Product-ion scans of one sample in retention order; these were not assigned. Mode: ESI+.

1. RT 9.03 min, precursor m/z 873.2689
#1 mz 59.0626 intensity 36
#2 mz 184.0727 intensity 60
#3 mz 561.4873 intensity 12
#4 mz 575.5090 intensity 15
#5 mz 577.5087 intensity 16
#6 mz 786.6036 intensity 59
#7 mz 855.7334 intensity 89
#8 mz 856.7013 intensity 13
#9 mz 856.7394 intensity 21
#10 mz 873.2712 intensity 999

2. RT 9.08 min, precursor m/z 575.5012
#1 mz 81.0713 intensity 11
#2 mz 95.0906 intensity 8
#3 mz 149.0220 intensity 103
#4 mz 150.0272 intensity 45
#5 mz 205.0877 intensity 68
#6 mz 206.0866 intensity 46
#7 mz 279.1584 intensity 154
#8 mz 280.1647 intensity 155
#9 mz 296.1853 intensity 11
#10 mz 575.5073 intensity 999

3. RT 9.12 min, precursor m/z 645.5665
#1 mz 161.1320 intensity 26
#2 mz 175.1531 intensity 36
#3 mz 229.1900 intensity 41
#4 mz 259.2343 intensity 88
#5 mz 277.2085 intensity 67
#6 mz 277.2267 intensity 68
#7 mz 363.3151 intensity 26
#8 mz 367.3305 intensity 242
#9 mz 369.3490 intensity 999
#10 mz 645.5643 intensity 529

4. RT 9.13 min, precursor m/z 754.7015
#1 mz 88.1131 intensity 630
#2 mz 89.1119 intensity 92
#3 mz 236.2349 intensity 86
#4 mz 369.3583 intensity 54
#5 mz 455.3780 intensity 179
#6 mz 523.4733 intensity 999
#7 mz 551.4924 intensity 624
#8 mz 551.5164 intensity 453
#9 mz 551.5424 intensity 66
#10 mz 577.5240 intensity 101

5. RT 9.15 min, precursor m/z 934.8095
#1 mz 575.5137 intensity 511
#2 mz 605.5489 intensity 858
#3 mz 615.4976 intensity 687
#4 mz 617.5167 intensity 666
#5 mz 661.4862 intensity 289
#6 mz 775.6472 intensity 625
#7 mz 899.7708 intensity 403
#8 mz 899.7982 intensity 289
#9 mz 917.7297 intensity 999
#10 mz 917.7700 intensity 610

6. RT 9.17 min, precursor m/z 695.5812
#1 mz 309.2424 intensity 32
#2 mz 327.2401 intensity 31
#3 mz 369.3503 intensity 137
#4 mz 408.2574 intensity 24
#5 mz 579.5430 intensity 26
#6 mz 580.5350 intensity 765
#7 mz 695.5793 intensity 999

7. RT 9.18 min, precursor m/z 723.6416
#1 mz 59.0631 intensity 65
#2 mz 369.3474 intensity 20
#3 mz 370.3555 intensity 27
#4 mz 495.2699 intensity 23
#5 mz 551.3167 intensity 32
#6 mz 551.3394 intensity 32
#7 mz 607.3974 intensity 91
#8 mz 663.4565 intensity 354
#9 mz 706.4883 intensity 27
#10 mz 723.6412 intensity 999

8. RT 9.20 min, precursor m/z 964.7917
#1 mz 575.4991 intensity 21
#2 mz 601.5164 intensity 38
#3 mz 603.5287 intensity 22
#4 mz 623.5102 intensity 18
#5 mz 647.5007 intensity 29
#6 mz 649.5143 intensity 26
#7 mz 685.4364 intensity 50
#8 mz 686.4415 intensity 130
#9 mz 929.7582 intensity 351
#10 mz 964.7830 intensity 999

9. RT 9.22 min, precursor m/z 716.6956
#1 mz 59.0619 intensity 116
#2 mz 680.6193 intensity 29
#3 mz 699.5976 intensity 54
#4 mz 699.6274 intensity 14
#5 mz 716.6919 intensity 999

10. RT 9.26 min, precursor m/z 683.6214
#1 mz 161.1319 intensity 17
#2 mz 315.2003 intensity 17
#3 mz 367.3368 intensity 132
#4 mz 368.3389 intensity 199
#5 mz 369.3524 intensity 530
#6 mz 370.3568 intensity 731
#7 mz 648.5826 intensity 373
#8 mz 665.6087 intensity 29
#9 mz 666.4637 intensity 39
#10 mz 683.6284 intensity 999

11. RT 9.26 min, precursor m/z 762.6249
#1 mz 463.3760 intensity 494
#2 mz 465.3951 intensity 999
#3 mz 491.4120 intensity 420
#4 mz 517.4268 intensity 127
#5 mz 519.4425 intensity 252
#6 mz 545.4570 intensity 375
#7 mz 573.4879 intensity 435
#8 mz 601.5184 intensity 459
#9 mz 680.6224 intensity 689
#10 mz 745.6366 intensity 203

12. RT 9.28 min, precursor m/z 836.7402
#1 mz 521.4648 intensity 211
#2 mz 523.4709 intensity 273
#3 mz 537.4582 intensity 453
#4 mz 549.4909 intensity 306
#5 mz 551.5066 intensity 306
#6 mz 563.4680 intensity 999
#7 mz 577.5197 intensity 285
#8 mz 591.4995 intensity 324
#9 mz 619.5362 intensity 210
#10 mz 819.7172 intensity 328

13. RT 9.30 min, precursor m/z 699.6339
#1 mz 370.3547 intensity 195
#2 mz 425.3666 intensity 267
#3 mz 426.3653 intensity 397
#4 mz 429.3010 intensity 183
#5 mz 439.3764 intensity 209
#6 mz 440.3853 intensity 362
#7 mz 510.4608 intensity 186
#8 mz 538.4897 intensity 290
#9 mz 579.5342 intensity 787
#10 mz 601.5162 intensity 999

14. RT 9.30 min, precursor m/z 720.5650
#1 mz 184.0669 intensity 51
#2 mz 243.2065 intensity 55
#3 mz 335.2217 intensity 53
#4 mz 369.3539 intensity 999
#5 mz 383.3607 intensity 55
#6 mz 383.3741 intensity 44
#7 mz 579.5302 intensity 479
#8 mz 685.5828 intensity 34
#9 mz 685.6080 intensity 56
#10 mz 703.5832 intensity 111

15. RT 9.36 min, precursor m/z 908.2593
#1 mz 281.0553 intensity 22
#2 mz 355.0691 intensity 36
#3 mz 356.0743 intensity 26
#4 mz 357.0760 intensity 24
#5 mz 429.0882 intensity 45
#6 mz 431.0900 intensity 54
#7 mz 597.4911 intensity 61
#8 mz 599.5071 intensity 37
#9 mz 891.7148 intensity 39
#10 mz 908.2626 intensity 999

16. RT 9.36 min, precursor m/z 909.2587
#1 mz 355.0706 intensity 40
#2 mz 356.0705 intensity 27
#3 mz 357.0716 intensity 34
#4 mz 429.0913 intensity 31
#5 mz 430.0981 intensity 28
#6 mz 432.0867 intensity 46
#7 mz 597.4804 intensity 86
#8 mz 599.5071 intensity 81
#9 mz 891.7151 intensity 49
#10 mz 909.2559 intensity 999

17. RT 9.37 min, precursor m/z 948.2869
#1 mz 59.0633 intensity 25
#2 mz 603.5440 intensity 7
#3 mz 669.5827 intensity 9
#4 mz 680.6232 intensity 7
#5 mz 948.2920 intensity 999

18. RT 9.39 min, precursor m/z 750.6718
#1 mz 88.1131 intensity 149
#2 mz 451.3802 intensity 22
#3 mz 453.3963 intensity 66
#4 mz 465.3921 intensity 12
#5 mz 477.3919 intensity 32
#6 mz 479.4071 intensity 11
#7 mz 491.4082 intensity 30
#8 mz 561.4873 intensity 31
#9 mz 575.5009 intensity 39
#10 mz 750.6744 intensity 999

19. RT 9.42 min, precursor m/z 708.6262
#1 mz 88.1137 intensity 41
#2 mz 257.2407 intensity 36
#3 mz 277.2137 intensity 43
#4 mz 295.2258 intensity 108
#5 mz 305.2384 intensity 47
#6 mz 367.3332 intensity 93
#7 mz 369.3536 intensity 417
#8 mz 607.3989 intensity 55
#9 mz 673.5882 intensity 293
#10 mz 708.6318 intensity 999

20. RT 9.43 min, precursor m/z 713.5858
#1 mz 439.3793 intensity 396
#2 mz 440.3839 intensity 643
#3 mz 467.4110 intensity 232
#4 mz 468.4154 intensity 522
#5 mz 495.4431 intensity 433
#6 mz 496.4470 intensity 999
#7 mz 523.4754 intensity 95
#8 mz 524.4760 intensity 277
#9 mz 552.5090 intensity 44
#10 mz 713.5765 intensity 48

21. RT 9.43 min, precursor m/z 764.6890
#1 mz 102.1284 intensity 211
#2 mz 464.3923 intensity 26
#3 mz 465.3939 intensity 29
#4 mz 576.4994 intensity 31
#5 mz 579.5376 intensity 132
#6 mz 604.5280 intensity 23
#7 mz 607.4049 intensity 25
#8 mz 623.4996 intensity 24
#9 mz 663.4520 intensity 39
#10 mz 764.6863 intensity 999

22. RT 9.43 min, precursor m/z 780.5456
#1 mz 59.0619 intensity 44
#2 mz 118.1267 intensity 23
#3 mz 184.0744 intensity 39
#4 mz 475.3339 intensity 53
#5 mz 597.4918 intensity 73
#6 mz 721.4744 intensity 90
#7 mz 744.4604 intensity 30
#8 mz 745.6269 intensity 104
#9 mz 745.6537 intensity 41
#10 mz 780.5553 intensity 999

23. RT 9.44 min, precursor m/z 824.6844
#1 mz 184.0732 intensity 51
#2 mz 520.5133 intensity 63
#3 mz 525.3688 intensity 95
#4 mz 525.4032 intensity 79
#5 mz 551.4879 intensity 73
#6 mz 601.5281 intensity 251
#7 mz 764.5546 intensity 48
#8 mz 765.5657 intensity 48
#9 mz 806.7307 intensity 79
#10 mz 824.6848 intensity 999

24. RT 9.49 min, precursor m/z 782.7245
#1 mz 88.1124 intensity 110
#2 mz 184.0731 intensity 999
#3 mz 522.4632 intensity 65
#4 mz 523.4980 intensity 56
#5 mz 551.4991 intensity 339
#6 mz 577.5250 intensity 79
#7 mz 579.5365 intensity 128
#8 mz 599.5046 intensity 75
#9 mz 723.4841 intensity 127
#10 mz 723.5081 intensity 83

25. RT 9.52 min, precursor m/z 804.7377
#1 mz 413.2665 intensity 999
#2 mz 414.2701 intensity 928
#3 mz 505.3992 intensity 153
#4 mz 524.5352 intensity 141
#5 mz 577.5234 intensity 361
#6 mz 621.4891 intensity 386
#7 mz 744.6256 intensity 249
#8 mz 745.4794 intensity 314
#9 mz 786.7174 intensity 212
#10 mz 787.6677 intensity 162

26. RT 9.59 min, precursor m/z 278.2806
#1 mz 93.0323 intensity 22
#2 mz 97.0635 intensity 20
#3 mz 98.9746 intensity 185
#4 mz 121.0296 intensity 22
#5 mz 149.0221 intensity 999
#6 mz 158.0112 intensity 335
#7 mz 205.0860 intensity 193
#8 mz 218.0334 intensity 36
#9 mz 218.0666 intensity 39

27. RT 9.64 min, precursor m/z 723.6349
#1 mz 59.0626 intensity 25
#2 mz 369.3578 intensity 13
#3 mz 551.3128 intensity 8
#4 mz 551.3267 intensity 10
#5 mz 607.3782 intensity 27
#6 mz 607.4079 intensity 8
#7 mz 608.5721 intensity 27
#8 mz 663.4565 intensity 182
#9 mz 706.4700 intensity 19
#10 mz 723.6297 intensity 999

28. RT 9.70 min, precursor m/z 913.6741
#1 mz 88.1131 intensity 37
#2 mz 599.5112 intensity 30
#3 mz 600.5053 intensity 67
#4 mz 601.5194 intensity 74
#5 mz 602.5215 intensity 157
#6 mz 871.6599 intensity 12
#7 mz 878.7655 intensity 9
#8 mz 896.7333 intensity 37
#9 mz 896.7634 intensity 20
#10 mz 913.6782 intensity 999

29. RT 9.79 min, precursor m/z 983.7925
#1 mz 88.1114 intensity 127
#2 mz 898.6884 intensity 857
#3 mz 901.7111 intensity 289
#4 mz 906.7770 intensity 155
#5 mz 923.6532 intensity 176
#6 mz 923.7062 intensity 999
#7 mz 925.6891 intensity 180
#8 mz 925.7141 intensity 251
#9 mz 925.7436 intensity 170
#10 mz 948.8219 intensity 122

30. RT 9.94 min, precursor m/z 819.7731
#1 mz 520.4446 intensity 486
#2 mz 521.4571 intensity 485
#3 mz 522.4611 intensity 837
#4 mz 523.4727 intensity 528
#5 mz 524.4759 intensity 903
#6 mz 545.4575 intensity 507
#7 mz 546.4608 intensity 999
#8 mz 574.4926 intensity 923
#9 mz 602.5228 intensity 505
#10 mz 802.7006 intensity 529

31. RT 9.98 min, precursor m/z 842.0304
#1 mz 88.1170 intensity 565
#2 mz 89.1202 intensity 227
#3 mz 236.2408 intensity 185
#4 mz 523.4731 intensity 551
#5 mz 551.4962 intensity 283
#6 mz 764.5076 intensity 999

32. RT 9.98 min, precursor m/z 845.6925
#1 mz 546.4608 intensity 378
#2 mz 547.4730 intensity 514
#3 mz 548.4763 intensity 894
#4 mz 549.4894 intensity 567
#5 mz 550.4924 intensity 999
#6 mz 572.4767 intensity 638
#7 mz 574.4911 intensity 607
#8 mz 599.5038 intensity 328
#9 mz 600.5082 intensity 729
#10 mz 828.7184 intensity 805

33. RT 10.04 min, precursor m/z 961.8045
#1 mz 59.0627 intensity 33
#2 mz 599.4973 intensity 7
#3 mz 876.7019 intensity 100
#4 mz 901.6408 intensity 5
#5 mz 901.7339 intensity 135
#6 mz 903.7322 intensity 79
#7 mz 958.7755 intensity 5
#8 mz 961.7976 intensity 999

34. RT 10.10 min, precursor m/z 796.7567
#1 mz 495.4375 intensity 337
#2 mz 496.4428 intensity 632
#3 mz 497.4448 intensity 597
#4 mz 522.4613 intensity 814
#5 mz 523.4658 intensity 999
#6 mz 524.4808 intensity 293
#7 mz 550.4911 intensity 376
#8 mz 551.4948 intensity 566
#9 mz 578.5197 intensity 345
#10 mz 579.5233 intensity 594

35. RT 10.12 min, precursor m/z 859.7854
#1 mz 560.4721 intensity 506
#2 mz 561.4861 intensity 575
#3 mz 562.4894 intensity 999
#4 mz 563.5043 intensity 352
#5 mz 564.5051 intensity 675
#6 mz 586.4911 intensity 353
#7 mz 600.5059 intensity 686
#8 mz 601.5172 intensity 353
#9 mz 602.5217 intensity 976
#10 mz 842.7291 intensity 816

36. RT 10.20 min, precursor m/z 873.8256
#1 mz 573.4871 intensity 348
#2 mz 574.4900 intensity 469
#3 mz 575.5012 intensity 735
#4 mz 576.5045 intensity 912
#5 mz 577.5182 intensity 339
#6 mz 578.5202 intensity 375
#7 mz 599.5017 intensity 607
#8 mz 600.5054 intensity 846
#9 mz 602.5198 intensity 391
#10 mz 856.7455 intensity 999

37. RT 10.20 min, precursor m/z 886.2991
#1 mz 563.5042 intensity 103
#2 mz 564.5071 intensity 165
#3 mz 581.8368 intensity 426
#4 mz 589.5177 intensity 89
#5 mz 613.8900 intensity 242
#6 mz 867.8392 intensity 428
#7 mz 868.8317 intensity 125
#8 mz 877.7267 intensity 126
#9 mz 877.7538 intensity 77
#10 mz 886.3013 intensity 999

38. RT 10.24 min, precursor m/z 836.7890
#1 mz 536.4766 intensity 368
#2 mz 537.4839 intensity 527
#3 mz 538.4893 intensity 765
#4 mz 539.4943 intensity 676
#5 mz 562.4883 intensity 807
#6 mz 563.4944 intensity 999
#7 mz 564.5091 intensity 266
#8 mz 576.5068 intensity 762
#9 mz 577.5067 intensity 883
#10 mz 591.5283 intensity 252

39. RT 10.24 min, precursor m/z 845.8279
#1 mz 547.4695 intensity 801
#2 mz 549.4899 intensity 999
#3 mz 551.4919 intensity 308
#4 mz 551.5151 intensity 528
#5 mz 573.4860 intensity 777
#6 mz 575.4996 intensity 680
#7 mz 601.5163 intensity 505
#8 mz 758.5740 intensity 305
#9 mz 828.7302 intensity 395
#10 mz 829.7324 intensity 342

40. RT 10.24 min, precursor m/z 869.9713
#1 mz 88.1123 intensity 933
#2 mz 237.2436 intensity 355
#3 mz 587.5251 intensity 558
#4 mz 588.6050 intensity 335
#5 mz 599.5124 intensity 999
#6 mz 599.5258 intensity 564
#7 mz 601.5008 intensity 565
#8 mz 601.5424 intensity 452
#9 mz 782.5910 intensity 515
#10 mz 853.7474 intensity 538

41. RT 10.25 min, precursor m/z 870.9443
#1 mz 549.4932 intensity 528
#2 mz 551.5052 intensity 482
#3 mz 571.4675 intensity 234
#4 mz 573.4879 intensity 999
#5 mz 575.5023 intensity 876
#6 mz 597.4881 intensity 831
#7 mz 599.5068 intensity 516
#8 mz 603.5359 intensity 234
#9 mz 625.5162 intensity 144
#10 mz 853.7295 intensity 855

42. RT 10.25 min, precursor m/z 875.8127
#1 mz 575.4939 intensity 545
#2 mz 576.5033 intensity 847
#3 mz 577.5118 intensity 935
#4 mz 578.5184 intensity 999
#5 mz 579.5262 intensity 512
#6 mz 580.5294 intensity 360
#7 mz 600.5067 intensity 375
#8 mz 601.5104 intensity 845
#9 mz 602.5163 intensity 785
#10 mz 858.7549 intensity 891

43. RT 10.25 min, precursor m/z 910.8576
#1 mz 563.5026 intensity 139
#2 mz 577.5194 intensity 181
#3 mz 589.5179 intensity 999
#4 mz 611.5012 intensity 287
#5 mz 612.6077 intensity 144
#6 mz 613.5176 intensity 197
#7 mz 623.5033 intensity 189
#8 mz 625.5152 intensity 154
#9 mz 892.8466 intensity 793
#10 mz 893.7575 intensity 484

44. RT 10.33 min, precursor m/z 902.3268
#1 mz 578.5170 intensity 217
#2 mz 579.5255 intensity 366
#3 mz 580.5317 intensity 228
#4 mz 597.8682 intensity 442
#5 mz 601.5148 intensity 265
#6 mz 602.5209 intensity 461
#7 mz 604.5360 intensity 193
#8 mz 613.8935 intensity 277
#9 mz 884.7796 intensity 309
#10 mz 902.3255 intensity 999

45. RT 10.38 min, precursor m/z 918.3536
#1 mz 611.9288 intensity 25
#2 mz 612.8868 intensity 265
#3 mz 613.8914 intensity 999
#4 mz 614.8990 intensity 281
#5 mz 915.4207 intensity 23
#6 mz 918.3525 intensity 866

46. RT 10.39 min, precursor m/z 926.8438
#1 mz 578.5237 intensity 210
#2 mz 603.5310 intensity 400
#3 mz 604.5369 intensity 999
#4 mz 605.5397 intensity 984
#5 mz 624.5076 intensity 177
#6 mz 625.5117 intensity 305
#7 mz 626.5187 intensity 366
#8 mz 627.5264 intensity 493
#9 mz 629.5432 intensity 221
#10 mz 909.7788 intensity 804

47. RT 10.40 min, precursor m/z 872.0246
#1 mz 573.4928 intensity 999
#2 mz 574.5031 intensity 432
#3 mz 575.4996 intensity 830
#4 mz 576.5169 intensity 381
#5 mz 577.5027 intensity 191
#6 mz 598.4977 intensity 441
#7 mz 599.5205 intensity 545
#8 mz 601.5264 intensity 495
#9 mz 854.7230 intensity 506
#10 mz 854.7646 intensity 337

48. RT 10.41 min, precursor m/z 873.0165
#1 mz 263.2390 intensity 34
#2 mz 313.2746 intensity 58
#3 mz 551.5032 intensity 396
#4 mz 573.4888 intensity 281
#5 mz 575.5045 intensity 999
#6 mz 577.5179 intensity 311
#7 mz 599.5020 intensity 906
#8 mz 601.5199 intensity 198
#9 mz 837.7520 intensity 37
#10 mz 855.7359 intensity 526

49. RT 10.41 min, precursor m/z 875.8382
#1 mz 575.5025 intensity 663
#2 mz 576.5060 intensity 848
#3 mz 577.5176 intensity 642
#4 mz 578.5210 intensity 809
#5 mz 601.5184 intensity 695
#6 mz 602.5222 intensity 999
#7 mz 603.5369 intensity 104
#8 mz 604.5357 intensity 221
#9 mz 840.7546 intensity 87
#10 mz 858.7637 intensity 481

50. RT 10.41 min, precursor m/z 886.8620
#1 mz 565.5173 intensity 402
#2 mz 577.5156 intensity 118
#3 mz 587.5063 intensity 283
#4 mz 589.5179 intensity 490
#5 mz 591.5316 intensity 140
#6 mz 599.5076 intensity 308
#7 mz 601.5213 intensity 230
#8 mz 613.5155 intensity 190
#9 mz 868.8489 intensity 999
#10 mz 869.7617 intensity 273

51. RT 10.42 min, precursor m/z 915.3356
#1 mz 609.8678 intensity 65
#2 mz 610.8745 intensity 545
#3 mz 611.8815 intensity 560
#4 mz 612.8871 intensity 384
#5 mz 613.8936 intensity 149
#6 mz 614.8979 intensity 24
#7 mz 915.3348 intensity 999

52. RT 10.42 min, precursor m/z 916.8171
#1 mz 59.0631 intensity 36
#2 mz 610.8735 intensity 46
#3 mz 611.8799 intensity 514
#4 mz 612.8871 intensity 999
#5 mz 613.8918 intensity 491
#6 mz 614.8938 intensity 50
#7 mz 916.8216 intensity 569

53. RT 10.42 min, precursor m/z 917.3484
#1 mz 611.8815 intensity 154
#2 mz 612.8869 intensity 894
#3 mz 613.8940 intensity 643
#4 mz 614.8975 intensity 97
#5 mz 914.4137 intensity 22
#6 mz 917.3479 intensity 999

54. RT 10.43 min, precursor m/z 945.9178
#1 mz 88.1132 intensity 999
#2 mz 89.1167 intensity 117
#3 mz 612.8892 intensity 52
#4 mz 613.9022 intensity 35

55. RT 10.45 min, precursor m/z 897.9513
#1 mz 265.2741 intensity 459
#2 mz 575.4993 intensity 667
#3 mz 576.5128 intensity 999
#4 mz 577.5250 intensity 897
#5 mz 599.5037 intensity 894
#6 mz 600.5006 intensity 716
#7 mz 600.5273 intensity 479
#8 mz 602.5140 intensity 419
#9 mz 624.5206 intensity 479
#10 mz 880.7352 intensity 809

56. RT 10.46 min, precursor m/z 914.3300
#1 mz 592.5380 intensity 11
#2 mz 608.8618 intensity 22
#3 mz 609.8673 intensity 261
#4 mz 610.8724 intensity 291
#5 mz 611.8813 intensity 218
#6 mz 612.8849 intensity 123
#7 mz 613.8927 intensity 53
#8 mz 895.8725 intensity 43
#9 mz 896.8743 intensity 10
#10 mz 914.3297 intensity 999

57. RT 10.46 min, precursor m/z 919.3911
#1 mz 612.8874 intensity 43
#2 mz 613.8929 intensity 557
#3 mz 614.8958 intensity 999
#4 mz 615.8975 intensity 72

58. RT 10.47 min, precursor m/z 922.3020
#1 mz 612.8785 intensity 5
#2 mz 614.8983 intensity 8
#3 mz 615.8992 intensity 20
#4 mz 616.8940 intensity 15
#5 mz 617.8947 intensity 11
#6 mz 617.9197 intensity 8
#7 mz 633.8553 intensity 7
#8 mz 634.8681 intensity 6
#9 mz 919.3698 intensity 7
#10 mz 922.3029 intensity 999

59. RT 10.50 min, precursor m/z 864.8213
#1 mz 564.5094 intensity 811
#2 mz 565.5114 intensity 999
#3 mz 566.5225 intensity 359
#4 mz 567.5277 intensity 447
#5 mz 576.5056 intensity 416
#6 mz 577.5159 intensity 534
#7 mz 579.5264 intensity 348
#8 mz 590.5242 intensity 663
#9 mz 591.5289 intensity 817
#10 mz 605.5428 intensity 342

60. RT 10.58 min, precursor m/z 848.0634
#1 mz 549.4949 intensity 999
#2 mz 550.4815 intensity 722
#3 mz 550.5032 intensity 217
#4 mz 551.5056 intensity 396
#5 mz 573.4903 intensity 228
#6 mz 574.4874 intensity 640
#7 mz 575.4814 intensity 320
#8 mz 575.5176 intensity 366
#9 mz 576.5184 intensity 412
#10 mz 830.8244 intensity 275

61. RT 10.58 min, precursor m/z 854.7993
#1 mz 551.4988 intensity 26
#2 mz 552.5054 intensity 78
#3 mz 553.5078 intensity 136
#4 mz 554.5167 intensity 114
#5 mz 555.5175 intensity 78
#6 mz 578.5229 intensity 80
#7 mz 579.5286 intensity 180
#8 mz 580.5312 intensity 243
#9 mz 581.5350 intensity 166
#10 mz 854.7961 intensity 999

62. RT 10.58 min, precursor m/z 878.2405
#1 mz 575.5027 intensity 63
#2 mz 576.5065 intensity 126
#3 mz 577.5174 intensity 681
#4 mz 578.5204 intensity 999
#5 mz 579.5279 intensity 126
#6 mz 580.5360 intensity 104
#7 mz 603.5333 intensity 448
#8 mz 604.5368 intensity 845
#9 mz 605.5436 intensity 61
#10 mz 860.7782 intensity 61

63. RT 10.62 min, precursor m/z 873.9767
#1 mz 573.4836 intensity 175
#2 mz 575.4814 intensity 166
#3 mz 575.5087 intensity 550
#4 mz 576.5013 intensity 999
#5 mz 576.5277 intensity 341
#6 mz 599.4951 intensity 312
#7 mz 600.5073 intensity 940
#8 mz 601.5187 intensity 171
#9 mz 786.5906 intensity 176
#10 mz 856.7552 intensity 431

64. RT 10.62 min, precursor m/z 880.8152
#1 mz 577.5128 intensity 38
#2 mz 578.5239 intensity 82
#3 mz 579.5306 intensity 174
#4 mz 580.5295 intensity 181
#5 mz 581.5341 intensity 131
#6 mz 604.5330 intensity 37
#7 mz 605.5436 intensity 95
#8 mz 606.5469 intensity 136
#9 mz 607.5419 intensity 94
#10 mz 880.8120 intensity 999

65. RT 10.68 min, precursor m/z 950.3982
#1 mz 577.5230 intensity 9
#2 mz 612.8978 intensity 14
#3 mz 613.8931 intensity 167
#4 mz 614.8867 intensity 10
#5 mz 644.9576 intensity 17
#6 mz 645.9490 intensity 312
#7 mz 646.9606 intensity 22
#8 mz 651.5411 intensity 12
#9 mz 677.5745 intensity 14
#10 mz 950.4075 intensity 999

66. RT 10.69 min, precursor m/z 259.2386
#1 mz 88.1108 intensity 158
#2 mz 98.9741 intensity 179
#3 mz 119.0900 intensity 135
#4 mz 121.1031 intensity 99
#5 mz 133.0961 intensity 182
#6 mz 147.1157 intensity 205
#7 mz 158.0124 intensity 515
#8 mz 161.1329 intensity 171
#9 mz 203.1786 intensity 225
#10 mz 259.2397 intensity 999

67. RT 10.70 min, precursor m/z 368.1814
#1 mz 88.1138 intensity 999
#2 mz 89.1163 intensity 312
#3 mz 145.1042 intensity 118
#4 mz 161.1315 intensity 129
#5 mz 175.1519 intensity 125
#6 mz 229.1985 intensity 137
#7 mz 233.2235 intensity 150
#8 mz 247.2460 intensity 86
#9 mz 259.2460 intensity 88
#10 mz 368.1780 intensity 125

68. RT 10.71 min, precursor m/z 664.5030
#1 mz 369.3513 intensity 999
#2 mz 440.2069 intensity 83
#3 mz 495.2780 intensity 140
#4 mz 496.2675 intensity 209
#5 mz 551.3136 intensity 33
#6 mz 552.3350 intensity 215
#7 mz 608.3895 intensity 256
#8 mz 608.4288 intensity 57
#9 mz 647.5644 intensity 35
#10 mz 664.5085 intensity 76

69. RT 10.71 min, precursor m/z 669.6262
#1 mz 147.1156 intensity 20
#2 mz 244.2154 intensity 28
#3 mz 258.2297 intensity 20
#4 mz 369.3522 intensity 241
#5 mz 370.3559 intensity 859
#6 mz 371.3586 intensity 999
#7 mz 372.3633 intensity 424
#8 mz 669.6301 intensity 813

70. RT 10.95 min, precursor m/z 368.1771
#1 mz 88.1130 intensity 999
#2 mz 89.1138 intensity 408
#3 mz 90.1193 intensity 146
#4 mz 199.9643 intensity 52
#5 mz 323.3102 intensity 133

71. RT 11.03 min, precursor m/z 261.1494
#1 mz 98.9754 intensity 999
#2 mz 99.9795 intensity 65
#3 mz 219.1823 intensity 384

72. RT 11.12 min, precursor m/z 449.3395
#1 mz 59.0630 intensity 339
#2 mz 59.0734 intensity 50
#3 mz 102.1341 intensity 13
#4 mz 389.0913 intensity 37
#5 mz 449.3405 intensity 999

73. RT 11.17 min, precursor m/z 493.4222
#1 mz 102.1275 intensity 999
#2 mz 103.1301 intensity 248
#3 mz 392.2955 intensity 75
#4 mz 458.2708 intensity 114

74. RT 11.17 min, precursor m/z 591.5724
#1 mz 57.0719 intensity 11
#2 mz 99.1169 intensity 7
#3 mz 265.2474 intensity 24
#4 mz 574.3853 intensity 26
#5 mz 574.4127 intensity 82
#6 mz 591.5724 intensity 999

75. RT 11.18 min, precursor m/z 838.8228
#1 mz 537.5311 intensity 117
#2 mz 551.4967 intensity 151
#3 mz 551.5203 intensity 151
#4 mz 565.5349 intensity 469
#5 mz 565.5646 intensity 999
#6 mz 761.5145 intensity 562
#7 mz 773.5490 intensity 140
#8 mz 778.6360 intensity 230
#9 mz 791.5490 intensity 206
#10 mz 838.8147 intensity 586

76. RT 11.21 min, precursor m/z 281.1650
#1 mz 121.0304 intensity 45
#2 mz 122.0304 intensity 33
#3 mz 123.0336 intensity 39
#4 mz 149.0233 intensity 464
#5 mz 150.0257 intensity 669
#6 mz 151.0280 intensity 999
#7 mz 205.0875 intensity 40
#8 mz 206.0880 intensity 78
#9 mz 207.0903 intensity 157
#10 mz 281.1657 intensity 209

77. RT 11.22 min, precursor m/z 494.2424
#1 mz 102.1275 intensity 197
#2 mz 103.1284 intensity 131
#3 mz 476.2296 intensity 999
#4 mz 494.2443 intensity 879

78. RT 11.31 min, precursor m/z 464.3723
#1 mz 74.0973 intensity 999
#2 mz 88.1170 intensity 46
#3 mz 207.0246 intensity 142
#4 mz 343.0183 intensity 183
#5 mz 429.0874 intensity 358
#6 mz 431.1013 intensity 205
#7 mz 447.1420 intensity 157

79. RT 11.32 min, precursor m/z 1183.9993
#1 mz 429.3737 intensity 299
#2 mz 430.3743 intensity 18
#3 mz 445.3671 intensity 208
#4 mz 503.4318 intensity 13
#5 mz 602.5187 intensity 11
#6 mz 604.5332 intensity 15
#7 mz 883.7889 intensity 16
#8 mz 884.7660 intensity 31
#9 mz 1166.9969 intensity 14
#10 mz 1184.0038 intensity 999

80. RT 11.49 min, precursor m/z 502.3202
#1 mz 88.1116 intensity 266
#2 mz 133.0875 intensity 32
#3 mz 215.1802 intensity 31
#4 mz 247.1987 intensity 36
#5 mz 247.2169 intensity 25
#6 mz 291.2403 intensity 73
#7 mz 359.1948 intensity 35
#8 mz 359.2065 intensity 166
#9 mz 485.3495 intensity 537
#10 mz 502.3223 intensity 999

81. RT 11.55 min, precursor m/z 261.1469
#1 mz 98.9784 intensity 999
#2 mz 99.9739 intensity 223
#3 mz 118.9712 intensity 81
#4 mz 159.9933 intensity 94
#5 mz 160.0469 intensity 94
#6 mz 200.9693 intensity 422
#7 mz 242.9769 intensity 812

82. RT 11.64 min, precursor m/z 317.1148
#1 mz 88.1180 intensity 33
#2 mz 317.1150 intensity 999

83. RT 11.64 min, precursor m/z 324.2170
#1 mz 80.9539 intensity 18
#2 mz 88.1151 intensity 28
#3 mz 149.0242 intensity 445
#4 mz 184.9760 intensity 41
#5 mz 205.0874 intensity 313
#6 mz 263.9525 intensity 33
#7 mz 279.1585 intensity 372
#8 mz 283.0531 intensity 68
#9 mz 289.2153 intensity 69
#10 mz 324.2209 intensity 999

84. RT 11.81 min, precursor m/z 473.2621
#1 mz 59.0642 intensity 116
#2 mz 301.1398 intensity 27
#3 mz 357.1521 intensity 36
#4 mz 378.9242 intensity 25
#5 mz 412.9244 intensity 24
#6 mz 413.2670 intensity 264
#7 mz 413.3116 intensity 26
#8 mz 414.2912 intensity 39
#9 mz 428.9069 intensity 44
#10 mz 473.2623 intensity 999

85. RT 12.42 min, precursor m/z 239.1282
#1 mz 59.0600 intensity 147
#2 mz 80.9473 intensity 161
#3 mz 84.0822 intensity 150
#4 mz 102.1263 intensity 132
#5 mz 105.0332 intensity 514
#6 mz 163.0749 intensity 999
#7 mz 170.0834 intensity 229
#8 mz 197.0950 intensity 206
#9 mz 197.1319 intensity 200
#10 mz 220.9920 intensity 176

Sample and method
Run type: pooled QC
Project: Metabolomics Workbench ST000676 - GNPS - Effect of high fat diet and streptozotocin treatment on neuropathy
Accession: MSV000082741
